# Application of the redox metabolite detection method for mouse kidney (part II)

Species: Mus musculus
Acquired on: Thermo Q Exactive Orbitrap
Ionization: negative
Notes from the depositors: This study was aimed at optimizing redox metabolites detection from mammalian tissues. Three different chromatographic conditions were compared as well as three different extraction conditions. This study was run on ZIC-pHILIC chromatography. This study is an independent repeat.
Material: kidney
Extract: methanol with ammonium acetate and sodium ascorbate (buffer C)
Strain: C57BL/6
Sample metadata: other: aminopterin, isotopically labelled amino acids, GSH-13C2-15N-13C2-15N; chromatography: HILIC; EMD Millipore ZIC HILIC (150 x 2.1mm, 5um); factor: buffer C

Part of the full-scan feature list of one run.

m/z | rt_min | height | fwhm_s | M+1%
74.994 | 10.13 | 9.1e4 | 24 | -
346.047 | 10.13 | 9.0e4 | 6 | -
265.148 | 10.13 | 8.4e4 | 6 | -
293.997 | 10.13 | 8.3e4 | 13 | -
480.184 | 10.13 | 8.3e4 | 15 | -
401.085 | 10.13 | 8.3e4 | 11 | -
484.142 | 10.13 | 7.6e4 | 9 | -
269.249 | 10.13 | 7.4e4 | 6 | -
149.037 | 10.13 | 7.2e4 | 11 | -
439.014 | 10.15 | 7.1e4 | 11 | -
428.027 | 10.16 | 7.6e5 | 19 | 14
466.132 | 10.16 | 3.3e5 | 9 | -
210.029 | 10.16 | 2.9e5 | 13 | -
345.011 | 10.16 | 2.0e5 | 11 | -
217.016 | 10.16 | 1.9e5 | 24 | -
502.980 | 10.16 | 1.6e5 | 16 | 10
230.022 | 10.16 | 1.6e5 | 17 | -
299.038 | 10.16 | 1.5e5 | 5 | -
209.020 | 10.16 | 1.4e5 | 19 | -
311.169 | 10.16 | 1.2e5 | 6 | -
537.037 | 10.16 | 1.1e5 | 13 | -
444.017 | 10.16 | 1.0e5 | 13 | -
310.071 | 10.16 | 9.2e4 | 12 | -
279.952 | 10.16 | 8.9e4 | 9 | -
256.094 | 10.16 | 8.1e4 | 11 | -
320.110 | 10.16 | 7.1e4 | 13 | -
679.131 | 10.18 | 2.3e5 | 12 | 28
520.991 | 10.18 | 1.5e5 | 14 | -
423.040 | 10.20 | 6.3e5 | 17 | -
130.999 | 10.20 | 5.8e5 | 24 | -
191.029 | 10.20 | 4.7e5 | 26 | -
131.024 | 10.20 | 3.8e5 | 25 | -
377.013 | 10.20 | 3.4e5 | 10 | -
191.028 | 10.20 | 3.2e5 | 33 | -
441.050 | 10.20 | 3.0e5 | 18 | -
112.012 | 10.20 | 2.9e5 | 27 | -
613.143 | 10.20 | 2.8e5 | 12 | 30
147.035 | 10.20 | 2.7e5 | 33 | -
208.046 | 10.20 | 2.6e5 | 24 | -
142.999 | 10.20 | 2.2e5 | 28 | -
147.038 | 10.20 | 1.9e5 | 9 | -
697.141 | 10.20 | 1.8e5 | 11 | 12
393.038 | 10.20 | 1.8e5 | 17 | -
440.998 | 10.20 | 1.2e5 | 15 | -
293.013 | 10.20 | 1.1e5 | 19 | -
301.018 | 10.20 | 9.6e4 | 11 | -
318.020 | 10.20 | 8.8e4 | 13 | -
275.002 | 10.20 | 7.5e4 | 9 | -
343.029 | 10.22 | 2.9e5 | 21 | 20
425.003 | 10.23 | 7.5e5 | 20 | 15
443.014 | 10.23 | 5.7e5 | 16 | -
406.032 | 10.23 | 4.4e5 | 14 | -
147.024 | 10.23 | 3.9e5 | 20 | -
294.994 | 10.23 | 3.7e5 | 25 | -
424.043 | 10.23 | 3.5e5 | 15 | -
271.105 | 10.23 | 2.9e5 | 15 | 22
129.014 | 10.23 | 2.9e5 | 19 | -
280.104 | 10.23 | 2.8e5 | 14 | -
417.053 | 10.23 | 2.5e5 | 13 | -
281.028 | 10.23 | 1.8e5 | 22 | -
505.031 | 10.23 | 1.7e5 | 14 | -
408.032 | 10.23 | 1.6e5 | 13 | -
426.162 | 10.23 | 1.4e5 | 14 | -
112.987 | 10.23 | 1.1e5 | 9 | -
390.982 | 10.23 | 1.1e5 | 24 | -
293.045 | 10.23 | 1.0e5 | 17 | -
306.968 | 10.23 | 1.0e5 | 7 | -
107.934 | 10.23 | 9.9e4 | 17 | -
531.050 | 10.23 | 9.6e4 | 13 | -
366.990 | 10.23 | 8.3e4 | 10 | -
194.027 | 10.23 | 7.6e4 | 11 | -
467.135 | 10.23 | 7.6e4 | 11 | -
270.146 | 10.23 | 7.2e4 | 9 | -
423.025 | 10.23 | 7.1e4 | 13 | -
361.039 | 10.25 | 2.6e5 | 18 | -
487.021 | 10.25 | 1.6e5 | 22 | -
426.041 | 10.25 | 9.2e4 | 12 | -
405.029 | 10.27 | 4.4e5 | 19 | -
213.002 | 10.27 | 3.1e5 | 26 | -
258.038 | 10.27 | 2.5e5 | 11 | -
351.098 | 10.27 | 2.5e5 | 12 | 6
171.066 | 10.27 | 1.1e5 | 13 | -
110.025 | 10.27 | 9.8e4 | 32 | -
251.017 | 10.27 | 8.4e4 | 17 | -
316.035 | 10.27 | 8.3e4 | 13 | -
275.032 | 10.27 | 7.4e4 | 15 | -
662.159 | 10.27 | 7.1e4 | 13 | -
421.024 | 10.29 | 8.0e4 | 14 | -
330.575 | 10.29 | 7.9e4 | 15 | -
399.042 | 10.31 | 5.0e5 | 14 | 14
167.997 | 10.31 | 3.6e5 | 17 | -
243.028 | 10.31 | 2.8e5 | 12 | -
171.041 | 10.31 | 1.9e5 | 17 | -
313.004 | 10.31 | 1.8e5 | 26 | -
259.130 | 10.31 | 1.8e5 | 9 | -
204.999 | 10.31 | 1.3e5 | 30 | -
143.071 | 10.31 | 1.1e5 | 42 | -
242.078 | 10.31 | 1.0e5 | 11 | -
155.108 | 10.31 | 8.4e4 | 32 | -
415.146 | 10.31 | 7.8e4 | 6 | -
